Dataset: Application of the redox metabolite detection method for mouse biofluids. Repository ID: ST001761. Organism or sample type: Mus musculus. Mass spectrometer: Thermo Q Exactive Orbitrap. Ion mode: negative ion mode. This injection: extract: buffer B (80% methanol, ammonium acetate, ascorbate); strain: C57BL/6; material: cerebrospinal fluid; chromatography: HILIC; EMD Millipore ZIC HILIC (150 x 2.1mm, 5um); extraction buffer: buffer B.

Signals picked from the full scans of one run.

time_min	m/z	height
18.76	154.960	1.2e5
18.76	176.942	3.3e4
18.78	159.067	2.6e4
18.81	134.973	2.1e4
18.81	148.962	1.9e4
18.83	306.986	8.2e4
18.83	257.982	4.5e4
18.83	416.947	4.5e4
18.84	116.929	1.1e5
18.84	114.020	2.1e4
18.85	276.901	3.0e4
18.86	294.135	3.9e4
18.89	294.912	6.3e4
18.89	188.955	1.9e4
18.91	194.953	8.6e4
18.91	201.113	1.9e4
18.91	137.967	1.9e4
18.94	416.948	1.6e5
18.94	257.982	1.4e5
18.94	152.989	5.0e4
18.94	343.967	3.8e4
18.96	297.153	2.3e4
18.96	134.047	3.2e4
18.96	123.009	2.0e4
18.98	376.861	4.9e4
18.99	316.894	4.4e4
18.99	140.966	4.0e4
18.99	460.843	2.1e4
18.99	169.098	2.1e4
19.01	328.880	8.2e4
19.01	96.978	6.2e4
19.01	220.147	2.8e4
19.01	155.072	2.3e4
19.01	343.871	2.0e4
19.04	262.908	1.0e5
19.04	234.945	5.5e4
19.04	288.887	2.9e4
19.04	149.010	2.9e4
19.04	312.902	2.8e4
19.04	482.825	2.2e4
19.06	416.948	1.3e5
19.06	257.982	1.2e5
19.06	244.906	4.1e4
19.06	123.902	3.2e4
19.06	343.968	2.9e4
19.06	456.940	2.4e4
19.06	260.993	2.4e4
19.06	145.014	2.3e4
19.06	300.894	2.0e4
19.06	426.938	2.0e4
19.09	235.121	4.6e4
19.09	350.871	3.7e4
19.11	310.878	3.4e4
19.11	300.917	3.2e4
19.11	382.866	3.7e4
19.11	500.816	3.6e4
19.11	388.865	2.6e4
19.11	448.838	2.0e4
19.14	306.922	5.9e4
19.14	355.880	3.7e4
19.14	416.842	3.4e4
19.14	338.885	2.8e4
19.14	522.805	2.5e4
19.14	540.807	2.2e4
19.14	227.072	2.2e4
19.14	340.910	2.2e4
19.14	353.877	2.1e4
19.14	116.080	2.0e4
19.14	558.802	2.0e4
19.14	461.842	1.9e4
19.16	434.844	4.6e4
19.16	286.923	3.0e4
19.16	364.874	7.7e4
19.16	291.895	6.5e4
19.16	336.889	4.2e4
19.16	418.867	3.3e4
19.16	406.882	2.0e4
19.16	371.871	1.9e4
19.16	346.915	1.9e4
19.16	391.868	1.9e4
19.18	303.903	3.5e4
19.18	606.780	2.4e4
19.18	488.829	2.3e4
19.19	344.878	9.2e4
19.19	397.860	8.0e4
19.19	311.892	5.8e4
19.19	372.894	5.3e4
19.19	412.886	4.4e4
19.19	352.895	4.0e4
19.19	478.858	3.8e4
19.19	524.831	3.7e4
19.19	495.835	3.7e4
19.19	462.850	2.8e4
19.19	370.889	2.3e4
19.19	530.817	2.1e4
19.19	458.859	2.0e4
19.21	439.863	4.3e4
19.21	556.808	4.1e4
19.21	409.868	4.0e4
19.21	389.871	3.4e4
19.21	662.773	3.3e4
19.21	333.899	2.7e4
19.21	403.875	2.6e4
19.21	105.936	2.6e4
19.21	470.838	2.5e4
19.21	358.881	2.3e4
19.21	145.087	2.1e4
19.21	212.075	1.9e4
19.23	417.856	5.9e4
19.23	438.866	2.2e4
19.24	356.886	5.6e4
19.24	629.787	4.4e4
19.24	384.876	3.4e4
19.24	548.816	3.3e4
19.24	408.858	2.7e4
19.24	598.810	2.5e4
19.24	456.857	1.9e4
19.24	112.040	1.9e4
19.24	693.767	1.9e4
19.26	450.842	5.4e4
19.26	503.824	4.5e4
19.26	609.791	3.5e4
19.26	515.831	3.2e4
19.26	419.867	3.1e4
19.26	568.815	2.8e4
19.26	143.035	2.6e4
19.26	299.045	2.3e4
19.26	674.782	2.2e4
19.28	682.771	3.3e4
19.29	523.820	4.1e4
19.29	715.757	3.7e4
19.29	134.047	3.5e4
19.29	576.804	3.3e4
19.29	866.716	3.3e4
19.29	187.098	3.2e4
19.29	813.735	2.8e4
19.29	221.182	2.5e4
19.29	201.113	2.1e4
19.29	580.814	1.9e4
19.29	664.783	1.9e4
19.29	198.005	1.9e4
19.31	306.985	7.1e4
19.31	416.947	6.7e4
19.31	456.940	6.3e4
19.31	257.981	4.1e4
19.31	735.752	4.4e4
19.31	788.738	3.7e4
19.31	768.739	3.0e4
19.31	821.721	2.8e4
19.31	350.892	2.6e4
19.31	92.025	2.3e4
19.31	979.348	2.0e4
19.34	704.777	2.8e4
19.34	212.002	2.6e4
19.34	909.038	2.5e4
19.34	159.103	2.1e4
19.34	153.031	1.9e4
19.36	631.797	2.1e4
19.36	826.734	2.7e4
19.36	116.080	2.6e4
19.36	224.083	2.3e4
19.39	633.798	3.7e4
19.39	845.730	3.1e4
19.39	492.845	2.5e4
19.39	100.989	2.2e4
19.41	456.940	1.5e5
19.41	257.981	1.2e5
19.41	152.989	3.4e4
19.41	241.145	2.6e4
19.41	133.066	2.4e4
19.41	111.045	2.0e4
19.44	93.019	3.5e4
19.44	739.762	3.1e4
19.44	117.056	3.1e4
19.44	843.729	2.8e4
19.44	580.313	2.1e4
19.44	866.718	2.0e4
19.46	80.965	1.4e5
19.46	453.851	9.7e4
19.46	825.733	7.8e4
19.46	719.267	6.3e4
19.46	613.301	5.0e4
19.46	789.743	4.5e4
19.46	168.013	4.2e4
19.46	754.422	2.9e4
19.46	683.778	2.8e4
19.46	601.801	2.8e4
19.46	830.732	2.3e4
19.46	886.711	2.2e4
19.48	579.812	1.2e5
19.49	873.383	1.4e5
19.49	789.409	1.3e5
19.49	129.019	1.2e5
19.49	401.370	8.9e4
19.49	686.281	6.1e4
19.49	348.889	5.0e4
19.49	803.407	4.3e4
19.49	874.052	4.2e4
19.49	560.317	4.0e4
19.49	909.371	3.7e4
